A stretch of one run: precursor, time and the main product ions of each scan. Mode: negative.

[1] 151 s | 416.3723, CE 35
strong (>30%): 262.086
medium (5-30%): 67.080 78.954 84.009 84.063 84.931 126.995 143.049 278.068 278.959

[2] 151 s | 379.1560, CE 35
strong (>30%): 116.928 379.156
medium (5-30%): 99.925 100.933 115.920 146.960 174.955
weak (<5%): 84.938 242.942 317.156 333.262 335.167 361.146 375.125

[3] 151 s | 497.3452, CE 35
strong (>30%): 97.065 281.247 391.232 425.117 451.292 497.346
medium (5-30%): 159.065 163.004 196.122 204.940 230.118 283.261 314.369 451.331

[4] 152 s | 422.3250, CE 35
strong (>30%): 244.009 376.105
medium (5-30%): 71.052 85.928 118.899 225.998 250.865 255.134 292.179 358.285

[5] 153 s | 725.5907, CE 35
strong (>30%): 279.233

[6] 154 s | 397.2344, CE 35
strong (>30%): 260.872 329.247 333.072 351.082
medium (5-30%): 166.032 184.042 225.999 228.015 244.009 285.256 315.061 328.859 379.320 397.233

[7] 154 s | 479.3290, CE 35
strong (>30%): 282.250 479.329
medium (5-30%): 78.958 87.008 136.049 205.159 225.868 281.247 435.346
weak (<5%): 81.978

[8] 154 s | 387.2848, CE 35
strong (>30%): 64.026 71.023 195.171 267.268 341.305

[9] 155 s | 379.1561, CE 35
strong (>30%): 116.928 379.156
medium (5-30%): 84.938 99.925 100.933 115.920 174.955 361.146
weak (<5%): 146.960 242.942 317.156 335.166 375.124

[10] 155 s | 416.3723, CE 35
strong (>30%): 126.995 143.049 262.086 348.222 370.294
medium (5-30%): 81.035 84.009 127.940 142.911 160.084 210.877 264.222 280.236 281.760

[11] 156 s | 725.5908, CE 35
strong (>30%): 279.233
medium (5-30%): 173.403
weak (<5%): 173.413

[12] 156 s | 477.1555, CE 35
strong (>30%): 409.189 477.156
medium (5-30%): 95.009 223.866 252.791 279.231 433.061

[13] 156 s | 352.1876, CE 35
strong (>30%): 140.088 144.015 184.197 331.725

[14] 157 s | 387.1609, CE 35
strong (>30%): 95.878 107.929 232.162 308.971 308.993 311.179 351.082

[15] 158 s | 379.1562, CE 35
strong (>30%): 116.928 379.156
medium (5-30%): 84.938 99.925 100.933 115.920 146.960 174.955
weak (<5%): 242.942 317.155 335.166 361.145 375.126

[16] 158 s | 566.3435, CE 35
strong (>30%): 104.036 220.030 281.247 282.250 506.324 520.234
medium (5-30%): 76.924 189.836 448.447 523.384

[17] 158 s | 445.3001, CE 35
strong (>30%): 112.985
medium (5-30%): 68.995 83.989 112.888 116.138 169.105 293.333 379.802 380.974 419.011

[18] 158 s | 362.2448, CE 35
strong (>30%): 61.988 82.955 86.115 127.872

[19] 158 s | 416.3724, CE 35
strong (>30%): 84.008 370.294
medium (5-30%): 90.085 172.997 207.906 220.138 262.087 302.872 359.678 369.778

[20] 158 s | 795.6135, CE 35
strong (>30%): 419.351
medium (5-30%): 136.152 162.052 163.859 203.250 311.128 462.296 463.299 463.338 510.970

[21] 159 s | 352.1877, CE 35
strong (>30%): 306.250
medium (5-30%): 75.939 80.889 87.120 100.067 109.997 171.031

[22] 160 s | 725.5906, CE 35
strong (>30%): 279.233
medium (5-30%): 88.926 221.867 249.103 263.167 269.134 348.206 380.816 395.198 533.553 549.479 689.498

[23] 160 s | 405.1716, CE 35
strong (>30%): 116.928 331.266 405.172
medium (5-30%): 82.962 84.938 99.925 100.933 103.864 228.290

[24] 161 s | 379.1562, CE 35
strong (>30%): 116.928 146.960 174.955 379.156
medium (5-30%): 99.925 100.933 242.942 261.207 361.146
weak (<5%): 98.100 166.997 220.784

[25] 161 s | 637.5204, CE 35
strong (>30%): 305.247
medium (5-30%): 112.985 387.682 466.732
weak (<5%): 88.884 224.244

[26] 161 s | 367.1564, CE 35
strong (>30%): 116.928 367.156
medium (5-30%): 99.925 100.933 168.824 223.079 292.327 314.802 319.267 323.095

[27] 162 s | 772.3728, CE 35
strong (>30%): 100.933 115.920 158.974 462.284 594.381 726.477
medium (5-30%): 92.117 108.984 124.936 158.011 384.972 402.948 558.594 634.263

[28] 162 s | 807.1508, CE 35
strong (>30%): 119.159 149.008 225.006 362.749 374.243 417.377 429.759 530.410 571.222 674.753

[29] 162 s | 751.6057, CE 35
strong (>30%): 305.247
medium (5-30%): 117.949 118.891 129.938 308.999 312.361

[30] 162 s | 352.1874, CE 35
strong (>30%): 306.249
medium (5-30%): 134.877 139.107 197.945 278.263 313.950

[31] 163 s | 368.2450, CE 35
strong (>30%): 224.076 296.097 324.091
medium (5-30%): 114.951 179.084 181.034 182.030 183.049 199.044 236.039 251.998 264.034 268.065 282.082

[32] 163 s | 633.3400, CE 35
strong (>30%): 85.992 176.091 240.992 436.790 553.827

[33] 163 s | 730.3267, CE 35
strong (>30%): 100.934 115.921 158.976 462.288 552.338 594.385 684.437
medium (5-30%): 186.039 257.031 545.092 624.052

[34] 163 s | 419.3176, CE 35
strong (>30%): 89.024 357.281 375.274
medium (5-30%): 105.144 148.956 157.846 158.906 268.931 298.285 306.289 414.893

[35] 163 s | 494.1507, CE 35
strong (>30%): 225.998 240.233 316.049 357.706 358.095 446.188 448.144 448.353
medium (5-30%): 87.889 414.458

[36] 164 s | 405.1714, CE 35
strong (>30%): 331.265
medium (5-30%): 86.104 259.215 298.326 360.909 405.171

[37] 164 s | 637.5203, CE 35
strong (>30%): 305.247
medium (5-30%): 89.864 112.985 172.795 217.779 218.193 221.939 279.700 331.263 370.449 492.383 612.693

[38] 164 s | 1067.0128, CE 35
strong (>30%): 108.954 118.899 227.113 443.784 638.789 974.057

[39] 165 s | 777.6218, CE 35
strong (>30%): 331.262
medium (5-30%): 302.734 331.284 353.702 418.353
weak (<5%): 95.000 186.783 230.100

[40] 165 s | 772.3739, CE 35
strong (>30%): 100.933 112.985 115.920 158.974 462.283 594.382 726.478
medium (5-30%): 99.109 128.981 161.024 525.341 709.439

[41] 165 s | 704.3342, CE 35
strong (>30%): 112.986
medium (5-30%): 81.113 245.774 288.932 298.850 492.071

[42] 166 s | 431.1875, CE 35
strong (>30%): 99.925 116.928 431.188
medium (5-30%): 85.934 100.933 115.920 178.967 204.118 322.010 413.177
weak (<5%): 121.847 217.121

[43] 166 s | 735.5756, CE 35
strong (>30%): 331.262
medium (5-30%): 264.104 284.938 689.494 704.742
weak (<5%): 106.926 115.082

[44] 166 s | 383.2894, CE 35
strong (>30%): 70.014 81.924 180.855 250.720 337.285 373.691

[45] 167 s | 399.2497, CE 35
strong (>30%): 331.262 399.250
medium (5-30%): 87.997 220.979 304.746 344.086 385.386

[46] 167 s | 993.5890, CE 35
strong (>30%): 395.242
medium (5-30%): 153.952 204.913 277.179 406.365 615.126 678.334
weak (<5%): 109.980 112.866 129.078

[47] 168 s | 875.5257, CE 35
strong (>30%): 875.526
medium (5-30%): 169.191 221.049 237.111 277.179 307.153 312.232 355.174 430.895 453.351 567.331 592.865 615.352 626.840

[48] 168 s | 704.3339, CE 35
strong (>30%): 112.986
medium (5-30%): 180.973
weak (<5%): 203.010 238.064 251.237 274.776 574.552 624.142 640.220 678.151

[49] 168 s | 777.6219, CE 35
strong (>30%): 331.262
medium (5-30%): 671.529
weak (<5%): 132.104 243.971 256.278 607.268 727.786 758.426

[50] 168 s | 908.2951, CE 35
strong (>30%): 112.985 248.959
medium (5-30%): 135.929 165.156 180.972 184.022 208.783 248.898 329.122 416.114 416.733 558.057 636.611 791.015

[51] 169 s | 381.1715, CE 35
strong (>30%): 116.928 381.172
medium (5-30%): 84.938 99.925 100.933
weak (<5%): 115.920 155.121 280.817 337.182 369.172

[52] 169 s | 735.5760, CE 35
strong (>30%): 331.262 671.530
medium (5-30%): 95.870 98.057 166.017 172.805 214.788 219.019 298.359 627.522 635.964 689.552

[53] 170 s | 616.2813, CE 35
strong (>30%): 283.263 480.297 570.345
medium (5-30%): 282.250 375.237 462.284 548.294 554.314
weak (<5%): 281.247 552.332

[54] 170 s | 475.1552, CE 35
strong (>30%): 475.155
medium (5-30%): 165.055 221.866
weak (<5%): 87.888 87.892 186.928 209.044 254.915 303.836 385.016 403.124

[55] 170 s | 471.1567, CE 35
strong (>30%): 471.157
medium (5-30%): 139.006 168.113 185.114 217.868 350.282 399.121 407.344 425.354
weak (<5%): 100.991 154.131 402.813 412.049

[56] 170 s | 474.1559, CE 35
strong (>30%): 474.156
medium (5-30%): 220.867
weak (<5%): 90.876 99.088 219.863 233.035

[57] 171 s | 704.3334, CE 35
strong (>30%): 112.986
medium (5-30%): 180.973 658.496
weak (<5%): 95.013 281.249

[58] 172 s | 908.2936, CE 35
strong (>30%): 112.985 243.308 251.827 326.211 455.457 582.438 590.816 625.737 711.436

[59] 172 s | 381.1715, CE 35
strong (>30%): 116.928 381.172
medium (5-30%): 99.925 100.933
weak (<5%): 84.938 115.920 319.172 337.182 363.161 369.172

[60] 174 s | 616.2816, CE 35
strong (>30%): 283.263 480.298 570.345
medium (5-30%): 281.247 282.250 375.237 462.284 548.295 554.314
weak (<5%): 196.037 412.209

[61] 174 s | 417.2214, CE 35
strong (>30%): 112.985 281.247 349.235
medium (5-30%): 69.011 76.048 321.289 369.160 405.714

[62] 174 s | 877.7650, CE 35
strong (>30%): 281.247
medium (5-30%): 182.126 331.265 486.341 699.558 716.800 741.602 746.984
weak (<5%): 104.859 322.747

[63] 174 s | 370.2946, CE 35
strong (>30%): 133.969 224.206 274.048 356.798 370.296

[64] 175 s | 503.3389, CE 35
strong (>30%): 221.084
medium (5-30%): 70.978 84.875 98.093 102.053 147.166 193.179 275.257 276.960 377.300 385.113 419.768 466.135

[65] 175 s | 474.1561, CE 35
strong (>30%): 474.156
medium (5-30%): 220.867 241.216
weak (<5%): 77.991 114.137 133.831 257.279 298.284 310.168 342.314 352.073

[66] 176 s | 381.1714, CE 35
strong (>30%): 116.928 381.172
medium (5-30%): 84.938 99.925 100.933 115.920
weak (<5%): 319.172 337.182 363.161 369.172

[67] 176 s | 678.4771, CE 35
strong (>30%): 125.096 171.102 281.247 434.109 600.907 633.474
medium (5-30%): 96.124

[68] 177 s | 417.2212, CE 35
strong (>30%): 281.247 349.234
medium (5-30%): 112.985 132.901 305.110 341.028 412.813

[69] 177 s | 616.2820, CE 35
strong (>30%): 480.295 570.345
medium (5-30%): 282.251 375.238 462.284 554.313
weak (<5%): 281.246 283.263 552.335

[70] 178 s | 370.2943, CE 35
strong (>30%): 65.939 68.045 86.038 157.919 299.880

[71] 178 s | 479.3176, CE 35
strong (>30%): 479.318
medium (5-30%): 96.959 281.247 411.204
weak (<5%): 78.105 197.108 240.267 407.395 422.095 425.705 437.772

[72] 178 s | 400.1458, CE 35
strong (>30%): 400.145
medium (5-30%): 75.051 99.925 118.899 135.902 156.999

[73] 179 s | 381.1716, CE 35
strong (>30%): 116.928 381.172
medium (5-30%): 99.925 100.933 115.920
weak (<5%): 84.938 176.900 319.171 337.182 351.162 363.161 369.172

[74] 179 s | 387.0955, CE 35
strong (>30%): 98.903 165.040 195.838 259.882 260.872 271.117 341.196 369.756

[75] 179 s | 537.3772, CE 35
strong (>30%): 72.993 537.378
medium (5-30%): 71.896 91.942 112.985 359.097

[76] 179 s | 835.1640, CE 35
strong (>30%): 147.189 192.224 225.269 243.858 331.978 351.798 368.818 420.363 487.757 526.406

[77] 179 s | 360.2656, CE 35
strong (>30%): 82.978 319.090 342.089

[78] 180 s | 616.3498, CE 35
strong (>30%): 480.296 482.296 572.346
medium (5-30%): 85.998 134.901 319.295 332.089 333.359 334.254 401.975 481.297 496.353 521.311 569.447

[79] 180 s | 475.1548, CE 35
strong (>30%): 429.345 475.156
medium (5-30%): 186.929 221.866 254.915 387.662 455.819

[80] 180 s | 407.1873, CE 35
strong (>30%): 116.928 407.187
medium (5-30%): 78.922 99.925 100.933 186.928 210.200 297.947 339.771 380.314 386.061

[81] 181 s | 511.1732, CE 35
strong (>30%): 333.072 465.168
medium (5-30%): 86.102 102.956 112.985 225.999 228.014 238.870 238.930 315.061 456.763

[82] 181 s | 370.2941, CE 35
strong (>30%): 102.065 104.052 124.847 149.992 157.198 270.048 305.996 326.088 341.750

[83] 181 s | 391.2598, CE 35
strong (>30%): 186.928 254.916
medium (5-30%): 149.811 163.939 186.938 242.060 254.854

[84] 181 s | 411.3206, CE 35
strong (>30%): 79.050 109.945 232.054 274.812

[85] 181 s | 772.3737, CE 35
strong (>30%): 100.933 158.974 462.284 594.381 726.477
medium (5-30%): 112.885 115.920 133.008 142.048 388.778 586.865 674.831

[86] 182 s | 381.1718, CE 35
strong (>30%): 116.928 381.172
medium (5-30%): 99.925 100.933 115.920 176.900 237.742 244.886
weak (<5%): 76.080 296.298

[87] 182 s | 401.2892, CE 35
strong (>30%): 112.985 173.402 173.411
medium (5-30%): 64.514 80.193 100.627 106.001 123.618 184.547

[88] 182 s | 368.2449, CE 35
strong (>30%): 199.044 224.076 296.097 324.091
medium (5-30%): 76.076 83.001 156.997 181.035 183.050 251.997 264.035 266.014 268.065 296.832

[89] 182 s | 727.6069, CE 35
strong (>30%): 112.985 281.249
medium (5-30%): 158.832 175.953 320.388 427.847 468.545

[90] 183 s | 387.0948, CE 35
strong (>30%): 62.952 63.019 182.968 260.872 261.732 292.305 321.283

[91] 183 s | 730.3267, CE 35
strong (>30%): 100.934 115.920 158.976 462.287 552.338 594.386 684.435
medium (5-30%): 115.853 152.984 370.789 467.224 548.265 616.255 681.905

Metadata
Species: Homo sapiens
MS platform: Obitrap ID-X Tribrid
Time: 2-10 days (fresh, pre-placement)
Clinical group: deceased body donor
Material: tibial bone
Decomposition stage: Fresh
Method: HILIC, negative ESI, metabolomics
Title: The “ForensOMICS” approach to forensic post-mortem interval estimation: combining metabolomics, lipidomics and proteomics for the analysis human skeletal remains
